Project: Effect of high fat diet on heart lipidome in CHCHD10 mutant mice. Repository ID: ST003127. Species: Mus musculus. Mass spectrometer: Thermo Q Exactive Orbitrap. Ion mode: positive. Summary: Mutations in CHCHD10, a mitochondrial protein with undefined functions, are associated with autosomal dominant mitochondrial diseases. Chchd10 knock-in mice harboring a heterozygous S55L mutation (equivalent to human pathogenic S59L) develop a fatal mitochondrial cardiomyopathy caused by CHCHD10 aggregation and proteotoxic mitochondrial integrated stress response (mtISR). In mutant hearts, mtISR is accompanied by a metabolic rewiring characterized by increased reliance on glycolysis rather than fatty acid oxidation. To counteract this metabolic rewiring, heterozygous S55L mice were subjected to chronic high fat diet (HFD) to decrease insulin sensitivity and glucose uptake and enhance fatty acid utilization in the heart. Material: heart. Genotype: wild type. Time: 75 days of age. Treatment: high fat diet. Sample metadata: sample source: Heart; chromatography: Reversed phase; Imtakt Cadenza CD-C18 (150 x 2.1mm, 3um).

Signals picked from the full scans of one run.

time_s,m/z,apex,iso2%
8,902.817,9.0e5,-
8,904.832,7.9e5,26
8,876.801,5.9e5,-
8,930.848,5.6e5,-
8,928.833,5.1e5,-
8,900.802,4.2e5,-
8,878.816,3.9e5,18
8,874.786,3.7e5,-
17,328.915,4.1e5,-
108,630.070,3.8e5,-
109,608.089,8.3e5,74
109,892.289,4.6e5,-
110,588.110,6.1e6,4
110,276.191,1.1e6,-
110,786.164,1.1e6,10
110,487.116,1.0e6,-
110,329.193,5.2e5,-
110,807.436,5.1e5,-
110,689.210,3.5e5,-
110,730.237,3.0e5,-
110,664.116,2.9e5,-
111,369.249,3.0e6,2
111,399.144,3.0e6,-
111,349.054,1.8e6,-
111,301.152,1.6e6,-
111,489.114,1.5e6,-
111,343.234,1.2e6,-
111,338.030,6.4e5,-
111,305.047,6.3e5,-
111,385.128,5.8e5,-
111,613.159,5.6e5,22
111,376.101,4.5e5,-
111,584.205,4.2e5,-
111,364.065,3.9e5,-
112,357.213,6.2e6,-
112,258.110,5.7e6,-
112,369.213,8.1e5,-
112,308.091,5.9e5,-
112,527.158,4.1e5,-
112,282.119,4.0e5,-
